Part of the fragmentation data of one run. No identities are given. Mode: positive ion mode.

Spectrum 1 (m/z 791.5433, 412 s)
149.8648: 61; 184.1301: 68; 220.9283: 70; 226.9577: 73; 234.1087: 63
246.1193: 71; 247.1255: 61; 302.2177: 66; 306.2051: 70; 315.2221: 66
348.1847: 63; 352.0567: 102; 383.0938: 83; 391.1819: 82; 414.1168: 61
421.1798: 75; 442.6518: 90; 447.1255: 85; 457.2758: 73; 579.0682: 65
579.1910: 66; 581.2056: 66; 649.2612: 92; 658.8939: 76; 670.2141: 85
672.7095: 63; 676.2606: 277; 677.2664: 188; 678.2556: 267; 679.2549: 241
711.2065: 85; 746.3163: 66; 752.7386: 82; 757.3312: 68; 789.3391: 1000
789.4785: 75

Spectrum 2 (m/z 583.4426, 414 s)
185.0382: 464; 226.9485: 495; 232.1000: 392; 242.9361: 485; 296.3246: 412
301.1323: 412; 309.2764: 567; 316.2329: 371; 338.9205: 371; 360.1513: 474
368.1971: 495; 370.1621: 608; 375.0051: 464; 380.2402: 371; 385.1797: 464
391.2130: 546; 432.8270: 443; 437.2298: 742; 451.2489: 392; 453.2464: 567
468.7448: 505; 482.2204: 412; 483.2083: 454; 494.2311: 485; 510.2584: 1000
511.2672: 815; 511.7138: 516; 541.2714: 876; 541.7815: 412; 546.1251: 423
564.3862: 412; 565.2799: 433; 580.2652: 485; 580.3533: 392; 581.2338: 412
581.3777: 804

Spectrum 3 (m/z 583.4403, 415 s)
127.1106: 635; 135.0532: 730; 142.8224: 936; 163.0778: 762; 165.1297: 698
173.0750: 635; 257.1179: 666; 278.8552: 651; 281.0124: 698; 331.1495: 714
340.7732: 825; 354.2403: 682; 376.2395: 698; 396.2155: 666; 397.2221: 666
402.9850: 698; 406.2348: 730; 429.1801: 635; 429.8646: 651; 430.8965: 698
437.2249: 778; 452.2197: 857; 453.2596: 1000; 455.0914: 651; 455.2442: 698
483.2220: 666; 495.1344: 666; 496.9824: 698; 497.3062: 651; 507.9854: 714
509.2194: 793; 539.5336: 730; 539.8110: 666; 564.3820: 714; 567.5867: 762
574.3712: 651

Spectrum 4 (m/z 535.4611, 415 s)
182.0947: 691; 184.0622: 891; 195.0659: 818; 207.0752: 836; 265.9568: 673
274.1021: 691; 301.1809: 745; 341.2655: 800; 350.8966: 654; 353.0280: 727
379.1667: 745; 400.2376: 673; 419.2261: 691; 423.1953: 691; 445.0369: 836
445.3014: 673; 447.9042: 636; 477.1006: 1000; 492.5345: 673; 501.8513: 800
505.1596: 636; 513.3901: 727; 519.4988: 691; 532.3893: 691; 533.3701: 582

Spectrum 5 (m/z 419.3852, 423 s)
129.0020: 1000; 167.9980: 677; 187.1121: 742; 189.0714: 581; 191.0766: 710
199.0995: 677; 226.9638: 597; 281.9071: 645; 282.9019: 403; 289.0441: 887
289.9209: 710; 290.2225: 662; 291.7227: 613; 306.2436: 645; 308.0080: 677
309.2070: 500; 333.0056: 774; 341.2583: 581; 342.2588: 645; 359.0539: 726
360.8772: 774; 372.3056: 710; 398.1071: 903; 417.1832: 613

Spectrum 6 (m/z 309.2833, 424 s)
95.0841: 873; 121.0974: 746; 137.9659: 873; 143.8776: 673; 161.9059: 746
164.9890: 964; 179.1158: 746; 181.2123: 946; 193.1199: 855; 205.1071: 691
215.0383: 837; 219.1131: 909; 219.1750: 819; 221.1855: 1000; 254.1655: 800
267.7019: 909; 269.1558: 927; 277.1366: 746; 277.2128: 655; 279.2348: 546
288.1953: 837; 291.1890: 855; 307.2259: 727

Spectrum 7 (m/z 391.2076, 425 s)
127.0119: 56; 149.0262: 70; 177.8135: 58; 195.0576: 48; 199.8356: 53
205.0787: 56; 214.1320: 62; 226.0803: 57; 238.2792: 71; 252.9870: 53
261.0700: 48; 263.0961: 75; 264.1945: 47; 265.1689: 54; 287.2000: 49
293.2061: 53; 296.3387: 47; 301.7337: 77; 305.1616: 56; 314.9043: 48
324.9435: 53; 329.2617: 61; 331.6997: 56; 333.2525: 51; 334.8853: 51
353.1701: 71; 359.2423: 71; 365.1305: 52; 368.2166: 57; 375.1905: 48
381.9109: 66; 388.2404: 56; 389.1579: 52; 389.2651: 1000

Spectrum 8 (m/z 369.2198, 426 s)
107.0466: 270; 165.0699: 1000; 166.0787: 679; 169.1217: 285; 173.1038: 329
181.1018: 621; 195.0799: 285; 202.0921: 343; 207.9150: 343; 214.9218: 256
220.7717: 256; 230.1704: 270; 241.0700: 314; 241.0973: 270; 243.0605: 438
244.0573: 285; 261.0659: 606; 270.2474: 292; 270.3129: 299; 271.8919: 409
279.0779: 365; 285.0863: 329; 287.3011: 285; 292.9403: 285; 301.1464: 299
313.8882: 307; 317.1858: 270; 327.2025: 270; 328.1723: 372; 328.2011: 285
328.2444: 292; 329.2112: 270; 338.1960: 292; 367.1598: 307; 367.2991: 299
367.3504: 299

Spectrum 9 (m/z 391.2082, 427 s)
135.0602: 118; 167.0323: 108; 199.9960: 116; 204.9819: 116; 214.1350: 92
216.9246: 103; 227.1617: 111; 244.7541: 103; 273.9200: 100; 285.1704: 118
300.9048: 121; 313.2013: 100; 315.2292: 105; 317.2000: 92; 327.2251: 105
331.1528: 116; 338.2217: 97; 344.2162: 92; 348.1848: 126; 349.2103: 124
351.1539: 95; 351.8477: 92; 367.9342: 100; 370.1129: 142; 370.2166: 121
372.2787: 92; 389.1697: 142; 389.2285: 811; 389.2640: 1000; 389.3660: 105

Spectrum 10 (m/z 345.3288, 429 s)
146.9971: 571; 147.9926: 643; 149.1301: 614; 163.0778: 557; 175.0332: 757
189.0549: 672; 213.1026: 571; 254.2925: 657; 267.2034: 714; 268.2591: 571
273.2321: 557; 278.8917: 571; 286.3225: 814; 291.2299: 600; 297.1818: 586
302.1520: 643; 315.1125: 614; 325.1838: 757; 343.1169: 586; 343.1607: 571
343.2034: 1000; 343.2293: 457

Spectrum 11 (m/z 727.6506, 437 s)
135.0001: 240; 214.1234: 274; 219.1016: 315; 226.9519: 480; 247.1256: 267
249.1754: 377; 275.1134: 281; 281.0859: 288; 290.1746: 254; 332.1928: 240
345.2506: 267; 347.2091: 240; 376.3129: 288; 380.0779: 288; 445.0791: 315
447.0878: 432; 463.3291: 267; 464.1132: 281; 466.9380: 240; 482.8723: 281
487.3072: 247; 489.2153: 281; 501.2811: 288; 516.3113: 247; 517.3096: 260
532.3940: 295; 536.8198: 343; 561.2527: 247; 607.3090: 260; 614.3730: 1000
615.3864: 644; 628.2772: 240; 678.3311: 274; 692.3636: 247; 723.4957: 267
725.3057: 267

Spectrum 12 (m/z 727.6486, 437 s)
111.1196: 234; 135.0486: 229; 173.0515: 239; 196.0817: 207; 226.9456: 202
246.1413: 213; 282.1678: 239; 295.9450: 229; 306.1775: 234; 344.8847: 224
366.2036: 207; 373.9737: 261; 376.3192: 309; 381.2114: 271; 385.1686: 250
403.2545: 207; 424.8959: 202; 489.2989: 234; 501.3524: 261; 517.3276: 282
588.8193: 218; 593.3180: 277; 614.3790: 1000; 615.3782: 553; 616.3543: 266
617.3432: 218; 632.7688: 271; 644.1207: 234; 650.7732: 335; 653.3034: 207
661.3992: 213; 670.0187: 266; 671.6162: 309; 685.4460: 255; 712.3694: 239
725.4286: 266

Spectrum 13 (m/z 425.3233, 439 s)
133.9802: 451; 135.0533: 598; 135.1203: 539; 136.0517: 471; 147.1178: 422
157.0468: 529; 165.1579: 422; 168.0523: 441; 176.7962: 618; 220.9343: 471
249.1347: 677; 259.1704: 431; 261.0380: 529; 281.1294: 853; 285.1805: 451
288.9219: 952; 290.8636: 510; 308.1268: 539; 309.1300: 490; 311.2574: 843
312.2549: 422; 321.2100: 422; 337.0446: 549; 342.0528: 490; 343.2320: 422
347.1334: 500; 365.1919: 1000; 371.6956: 431; 380.8969: 510; 386.1729: 422
387.0688: 441; 389.2680: 579; 398.3256: 441; 402.4861: 451; 403.2130: 431
407.3347: 598

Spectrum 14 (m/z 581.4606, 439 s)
215.1087: 229; 255.0675: 252; 293.2472: 240; 294.2020: 286; 305.2487: 274
317.8419: 297; 341.0746: 223; 350.8558: 280; 355.2861: 263; 357.9238: 200
363.1791: 234; 381.1571: 234; 393.8825: 286; 421.2465: 497; 422.2414: 429
423.2488: 217; 433.7348: 206; 443.0876: 212; 443.2384: 217; 461.8571: 229
479.2418: 303; 480.2489: 240; 494.2672: 252; 495.2683: 834; 498.1544: 297
500.7157: 297; 502.3019: 229; 507.2672: 223; 507.9140: 206; 511.3727: 234
539.0443: 240; 553.2773: 1000; 553.7315: 217; 554.2817: 383; 567.3643: 229
579.3272: 274

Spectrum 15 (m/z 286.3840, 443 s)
117.0708: 378; 137.0630: 311; 139.1088: 304; 158.0456: 333; 160.0656: 341
171.1225: 296; 225.1179: 370; 262.1465: 466; 265.1332: 266; 276.1307: 326
284.2962: 548; 284.3285: 1000

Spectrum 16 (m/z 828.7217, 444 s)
164.0728: 635; 226.9457: 809; 300.9185: 889; 344.1348: 778; 364.9517: 746
366.1043: 587; 371.1584: 603; 379.1666: 714; 403.2526: 603; 406.8606: 666
410.1501: 603; 418.8676: 571; 437.3179: 587; 479.3719: 762; 539.0807: 619
607.0831: 587; 622.0929: 556; 634.6868: 714; 641.8801: 556; 688.2438: 635
704.3833: 683; 709.4484: 1000; 710.4659: 540; 727.4772: 794; 758.8157: 603
766.5195: 921; 781.9714: 635; 808.3406: 857; 808.5443: 571; 810.4980: 397
825.3253: 619; 825.4624: 397

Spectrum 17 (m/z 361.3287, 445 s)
124.1158: 70; 158.9652: 65; 173.0918: 108; 179.1007: 121; 194.1331: 61
195.1328: 96; 217.9310: 58; 222.9203: 73; 223.1306: 101; 223.1581: 59
226.9538: 89; 233.1511: 175; 234.1267: 65; 234.1544: 59; 235.1290: 860
236.1379: 205; 238.1565: 65; 243.1661: 58; 249.2477: 90; 258.1017: 70
263.1540: 61; 267.1654: 69; 274.1900: 1000; 275.1938: 392; 286.3216: 112
291.1906: 90; 293.9154: 63; 301.1466: 66; 306.1830: 105; 307.1496: 66
315.1841: 58; 316.0707: 66; 316.1945: 69; 343.2222: 98; 359.2189: 268
361.3234: 61

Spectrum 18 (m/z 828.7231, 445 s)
158.9601: 893; 187.0577: 696; 223.1640: 911; 226.9548: 893; 273.1501: 911
280.1327: 679; 288.9267: 1000; 290.1751: 786; 292.9406: 625; 336.8729: 874
336.9240: 679; 349.1807: 768; 375.0943: 750; 448.2541: 679; 471.1309: 803
473.8383: 679; 549.3018: 874; 579.3271: 643; 651.6619: 679; 688.3644: 679
688.4166: 643; 705.3610: 696; 709.4489: 553; 714.3624: 625; 727.4706: 750
728.9758: 696; 737.3912: 768; 751.8878: 679; 756.7076: 625; 763.4383: 679
766.5120: 803; 768.5297: 536; 777.0002: 625; 811.4865: 500; 826.5112: 536

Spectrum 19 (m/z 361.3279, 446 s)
121.0275: 62; 131.0553: 57; 131.0826: 66; 133.0995: 65; 175.1518: 65
177.0847: 68; 194.1196: 89; 201.1288: 76; 218.0602: 72; 222.1604: 58
226.9514: 144; 231.9246: 58; 233.1514: 62; 234.1203: 64; 234.1539: 71
235.1300: 1000; 236.1344: 113; 236.2076: 66; 248.1683: 62; 273.1805: 100
274.1899: 669; 275.1598: 168; 275.1949: 82; 276.1772: 75; 286.3107: 64
287.2048: 66; 301.2156: 66; 315.1932: 487; 315.2328: 65; 316.1971: 117
321.1814: 66; 322.2914: 71; 325.2378: 62; 326.1858: 72; 343.2227: 160
359.2203: 174

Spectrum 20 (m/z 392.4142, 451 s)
125.0419: 209; 135.1181: 181; 137.0818: 177; 139.0222: 169; 149.0184: 173
151.0975: 201; 164.1061: 197; 177.1219: 309; 178.1247: 205; 182.0975: 201
197.9781: 165; 207.0983: 193; 207.1642: 197; 220.1637: 213; 221.1730: 900
222.1827: 293; 238.1776: 313; 250.1778: 1000; 264.1937: 229; 265.1400: 165
276.1883: 398; 290.2090: 253; 291.2124: 293; 292.2362: 177; 294.0349: 173
294.1201: 193; 304.2310: 177; 308.1443: 213; 314.2226: 237; 327.1713: 169
331.1867: 169; 356.6639: 177; 374.2009: 249; 374.3043: 904; 377.4526: 165
390.2637: 281

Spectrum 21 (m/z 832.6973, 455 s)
172.9494: 402; 192.9155: 318; 239.9344: 439; 262.1805: 318; 268.9569: 318
275.1034: 326; 276.1572: 364; 286.1017: 318; 288.9256: 379; 313.2680: 364
356.1941: 341; 362.9438: 348; 367.2169: 318; 400.2018: 326; 452.2129: 560
469.5512: 341; 470.2203: 424; 471.2325: 326; 472.2282: 326; 495.2717: 311
505.3251: 386; 562.8138: 386; 569.2897: 311; 572.7891: 348; 581.1865: 371
601.0828: 424; 644.0244: 333; 648.3623: 993; 649.3615: 1000; 688.0873: 311
715.4030: 652; 733.4119: 750; 734.4208: 560; 764.8571: 333; 796.3419: 356
814.3653: 318

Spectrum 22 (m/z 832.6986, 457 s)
161.0592: 423; 231.0983: 317; 282.1813: 325; 288.9198: 464; 309.1511: 545
352.4342: 382; 371.0975: 325; 397.1551: 423; 423.0648: 342; 424.9000: 350
432.8445: 358; 434.2780: 423; 452.2138: 1000; 453.2198: 586; 470.2206: 537
483.9795: 423; 486.4865: 350; 560.8823: 480; 591.2916: 325; 610.2944: 333
626.0055: 415; 648.3625: 537; 649.3588: 797; 691.3435: 374; 708.3602: 350
709.3503: 431; 716.3984: 374; 733.4090: 683; 734.4127: 455; 735.4209: 577
736.0468: 325; 738.2887: 390; 745.7465: 350; 789.8652: 358; 791.8516: 464
830.5295: 821

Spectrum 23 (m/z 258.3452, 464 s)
49.9029: 663; 61.9829: 477; 67.0954: 546; 95.0842: 419; 97.9892: 582
111.0755: 454; 111.1133: 523; 123.1180: 593; 149.1374: 535; 165.1718: 791
170.0052: 511; 171.0966: 454; 172.9442: 675; 175.0806: 454; 178.9921: 419
187.1447: 407; 191.0711: 488; 201.1852: 500; 204.0599: 419; 204.0997: 523
211.0627: 454; 219.1079: 500; 240.2181: 488; 256.1680: 605; 256.2646: 1000
256.2992: 535

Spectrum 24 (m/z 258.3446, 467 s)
116.1053: 54; 145.0281: 62; 151.1086: 62; 165.1630: 51; 189.0714: 50
197.0246: 63; 197.1419: 76; 206.1888: 66; 207.1733: 49; 211.1351: 54
219.0994: 53; 227.1138: 76; 230.9590: 53; 231.2827: 46; 239.1524: 57
241.1350: 55; 242.0442: 69; 249.0876: 69; 256.2649: 1000

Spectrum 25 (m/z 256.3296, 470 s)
51.9876: 704; 93.1290: 834; 93.8677: 870; 97.9931: 889; 102.0911: 982
105.0673: 685; 108.9905: 870; 135.1110: 797; 137.8772: 685; 148.1234: 815
163.0728: 852; 170.1090: 685; 178.9882: 685; 189.1644: 797; 191.9743: 945
195.9061: 852; 197.0245: 834; 199.0742: 778; 202.8906: 704; 205.1186: 778
214.2194: 723; 214.9189: 963; 214.9948: 797; 220.2143: 1000; 232.0094: 723
236.2136: 778; 237.2300: 759; 240.1472: 685; 241.1442: 834; 252.0733: 685
253.9279: 685

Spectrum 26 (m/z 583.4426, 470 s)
158.9675: 367; 197.1027: 376; 237.1381: 367; 243.9454: 385; 254.2894: 385
278.2509: 413; 288.9290: 422; 325.2685: 395; 326.2216: 495; 334.8854: 431
363.1524: 395; 383.2068: 440; 395.1786: 596; 395.2181: 624; 397.2341: 367
399.2273: 431; 423.2155: 973; 424.2278: 395; 435.2121: 404; 436.2231: 395
439.2384: 385; 442.1622: 395; 447.9043: 514; 454.2599: 385; 475.2815: 422
495.2452: 523; 496.2488: 697; 497.2547: 495; 508.2498: 404; 517.7092: 395
522.2508: 413; 554.2839: 450; 562.5166: 395; 580.3475: 367; 581.2725: 725
581.3274: 1000

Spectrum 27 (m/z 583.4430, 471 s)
158.9633: 282; 208.1447: 223; 212.2496: 234; 213.9924: 250; 220.1130: 287
225.1330: 234; 277.1767: 223; 283.2283: 287; 283.2618: 298; 309.1685: 239
317.1540: 229; 325.2724: 223; 359.1806: 245; 377.3868: 223; 410.2310: 250
424.2195: 223; 441.3009: 271; 448.8061: 234; 451.0095: 271; 474.7959: 484
478.2228: 223; 482.2605: 314; 496.2447: 553; 498.2565: 223; 509.2825: 250
519.5490: 239; 521.3247: 234; 534.8301: 239; 536.8844: 250; 552.7767: 309
553.2866: 660; 555.2542: 1000; 556.2822: 277; 568.2603: 245; 580.2566: 266
581.2814: 905

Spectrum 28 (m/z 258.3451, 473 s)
108.0847: 214; 122.0321: 145; 123.1137: 149; 125.0986: 138; 128.9546: 170
163.1488: 120; 177.1563: 130; 179.9853: 167; 201.1656: 127; 206.0945: 178
208.1132: 217; 217.0830: 181; 218.9780: 145; 219.0927: 112; 224.9600: 178
228.7600: 163; 241.1467: 366; 241.1876: 134; 250.9470: 170; 256.2160: 141
256.2629: 1000; 256.3034: 156

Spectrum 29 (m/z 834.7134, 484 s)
133.0997: 289; 158.9602: 237; 167.1045: 231; 220.9375: 243; 224.1402: 237
226.9480: 1000; 242.9212: 214; 254.8961: 237; 288.9255: 266; 317.2039: 237
371.1628: 243; 408.2711: 278; 409.9936: 220; 413.0329: 220; 420.1887: 214
423.8715: 254; 424.8881: 225; 430.9095: 220; 433.8967: 266; 449.2027: 272
452.2116: 237; 475.3080: 249; 539.2571: 283; 552.8239: 249; 566.8908: 266
607.7657: 266; 650.3782: 329; 651.3887: 237; 702.8484: 231; 708.3344: 237
718.4505: 312; 719.3854: 249; 729.4222: 225; 735.4364: 324; 737.4241: 220
764.2087: 237

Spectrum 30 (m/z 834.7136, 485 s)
125.0976: 331; 158.9638: 338; 226.9532: 1000; 243.9363: 331; 292.1376: 287
292.1879: 353; 317.2499: 375; 330.2883: 323; 353.1443: 316; 371.1627: 309
372.1562: 301; 377.6963: 368; 384.9151: 309; 435.2405: 382; 438.0428: 353
439.9271: 397; 452.2148: 522; 505.2228: 375; 595.3314: 301; 608.0796: 301
628.7665: 294; 635.8661: 309; 650.3892: 581; 651.3719: 500; 668.1663: 331
687.4202: 360; 702.8528: 309; 719.4245: 294; 735.4301: 441; 761.8892: 316
764.5331: 309; 765.3954: 331; 770.8657: 294; 800.1599: 316; 815.2068: 316
832.6373: 301

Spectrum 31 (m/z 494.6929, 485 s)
125.0086: 627; 129.9870: 661; 158.9708: 966; 214.9220: 627; 216.9277: 695
220.9325: 594; 222.9234: 695; 226.9670: 780; 243.2841: 814; 258.9464: 695
283.3256: 864; 288.9298: 1000; 301.0915: 661; 311.8719: 932; 345.1548: 712
351.1803: 661; 364.9180: 627; 364.9978: 746; 375.1562: 746; 385.1845: 627
411.2959: 797; 413.3160: 797; 427.0809: 848; 430.9177: 763; 444.8654: 594
465.3661: 594; 488.8857: 610; 492.3938: 831

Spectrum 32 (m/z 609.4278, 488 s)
158.9725: 404; 198.1152: 514; 277.2130: 385; 305.2728: 477; 327.2322: 413
362.9362: 459; 374.8745: 559; 388.1302: 385; 404.9645: 385; 409.1555: 422
447.2013: 413; 459.2052: 404; 463.2133: 440; 470.9276: 404; 472.8943: 404
475.2068: 477; 477.2246: 559; 485.2293: 523; 493.2307: 514; 503.2405: 404
507.2368: 431; 521.2463: 459; 522.2259: 569; 532.1965: 468; 546.8001: 385
548.2365: 550; 549.2441: 514; 550.2578: 1000; 551.2664: 431; 559.2338: 605
561.2996: 376; 562.6911: 440; 573.2464: 431; 592.2613: 385; 606.4069: 440
607.8140: 569

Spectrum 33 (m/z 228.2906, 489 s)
97.1009: 962; 100.9358: 731; 111.0776: 942; 111.1153: 673; 116.9752: 750
128.9476: 846; 141.0020: 712; 153.1267: 885; 163.9403: 731; 172.1705: 1000
181.9470: 962; 186.9542: 788; 187.9539: 712; 194.1222: 885; 195.0992: 846
206.9006: 827; 210.2280: 693

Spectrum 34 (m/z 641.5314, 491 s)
158.9600: 358; 225.0912: 449; 226.9515: 458; 240.1040: 321; 247.0942: 404
288.9189: 385; 338.8403: 330; 346.9792: 413; 357.1712: 385; 372.8778: 349
404.2322: 385; 439.1508: 394; 445.3183: 330; 486.8548: 404; 507.8375: 321
525.1285: 458; 539.1271: 367; 542.8155: 431; 561.2054: 413; 575.3588: 330
596.8027: 440; 598.2813: 413; 607.0932: 321; 639.2844: 266; 639.3422: 349
639.4028: 1000; 639.5334: 449

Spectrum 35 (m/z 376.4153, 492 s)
107.0838: 459; 111.0358: 612; 184.8871: 412; 195.0356: 612; 252.2662: 635
264.9197: 482; 306.8911: 412; 306.9929: 812; 307.2300: 482; 352.3969: 624
360.7905: 518; 374.2164: 506; 374.2702: 482; 374.3008: 1000; 374.3704: 518

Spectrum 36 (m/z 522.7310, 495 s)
130.0526: 791; 193.1062: 746; 220.1040: 597; 226.9457: 612; 269.1006: 642
270.3175: 582; 271.3111: 552; 286.0681: 791; 311.2008: 672; 312.1070: 701
361.9854: 806; 387.1430: 612; 390.2891: 657; 409.1837: 672; 421.0125: 552
441.8819: 716; 442.2668: 612; 442.5007: 776; 443.0161: 552; 445.3812: 612
445.4988: 746; 455.3080: 627; 457.8036: 597; 462.8837: 612; 473.8554: 597
485.9025: 821; 490.3072: 582; 490.4922: 567; 499.9721: 761; 500.2969: 746
508.3353: 672; 518.0034: 642; 519.3311: 672; 520.3291: 612; 520.4380: 582
520.5743: 1000

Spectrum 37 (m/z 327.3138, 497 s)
154.9716: 228; 171.0238: 259; 184.0655: 235; 194.1224: 383; 227.1107: 284
267.2662: 222; 269.0615: 228; 279.1046: 321; 283.8850: 272; 285.2108: 253
286.3072: 395; 298.9821: 216; 301.8947: 303; 308.2245: 358; 313.1696: 278
318.1292: 228; 324.2492: 216; 325.2694: 1000; 325.3455: 303

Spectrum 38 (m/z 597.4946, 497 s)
128.9568: 507; 207.0381: 493; 216.0756: 1000; 234.1266: 493; 292.0524: 575
293.1881: 493; 294.9369: 548; 299.3572: 740; 347.1424: 561; 348.8387: 520
360.4238: 726; 367.2971: 479; 374.3047: 548; 397.9721: 726; 460.1866: 616
466.8736: 616; 496.5746: 602; 507.2440: 493; 513.8007: 479; 519.2361: 507
525.2419: 507; 552.8102: 425; 558.1131: 493; 562.3375: 589; 595.3859: 466

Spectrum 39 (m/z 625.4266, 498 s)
158.9625: 400; 184.8518: 435; 226.9474: 357; 227.1826: 452; 264.1360: 461
288.9192: 1000; 292.9132: 383; 293.2164: 383; 299.1437: 461; 301.1740: 452
326.2755: 383; 335.3078: 426; 340.3656: 357; 350.9376: 374; 359.9554: 365
407.2180: 400; 424.9010: 739; 436.2161: 391; 452.8023: 426; 464.3017: 357
466.2359: 921; 467.2401: 730; 472.2499: 443; 478.2096: 426; 486.8701: 739
486.9469: 374; 492.8896: 730; 493.8867: 365; 521.2629: 782; 538.2571: 826
539.2657: 391; 547.2444: 904; 560.2395: 417; 586.6194: 383; 617.3381: 487
623.2988: 383

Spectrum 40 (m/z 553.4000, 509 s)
135.0856: 443; 194.9382: 568; 226.9518: 398; 238.9554: 409; 246.9910: 432
265.1689: 591; 268.0343: 432; 270.3063: 477; 288.9259: 409; 309.1508: 477
331.9244: 568; 340.3510: 477; 349.2549: 432; 366.8167: 443; 408.6647: 398
418.8760: 739; 419.1803: 761; 429.1348: 602; 435.2650: 500; 453.3529: 545
486.8587: 488; 487.8474: 534; 489.7566: 398; 499.7942: 443; 514.0756: 579
519.3447: 432; 534.3837: 511; 536.2251: 466; 536.9994: 1000; 544.1606: 477
544.7131: 420; 546.2838: 420; 550.2299: 568; 550.6284: 909; 551.6291: 409
551.8365: 761

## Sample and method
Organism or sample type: Cyanobacteria
Acquired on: maXis
Preparation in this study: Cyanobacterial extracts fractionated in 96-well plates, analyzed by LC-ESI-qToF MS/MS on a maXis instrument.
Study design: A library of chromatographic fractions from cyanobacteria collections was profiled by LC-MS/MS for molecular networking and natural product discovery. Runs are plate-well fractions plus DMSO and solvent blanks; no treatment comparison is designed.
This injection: method: LC-ESI-qToF MS/MS, maXis
Title: Cyanobacteria
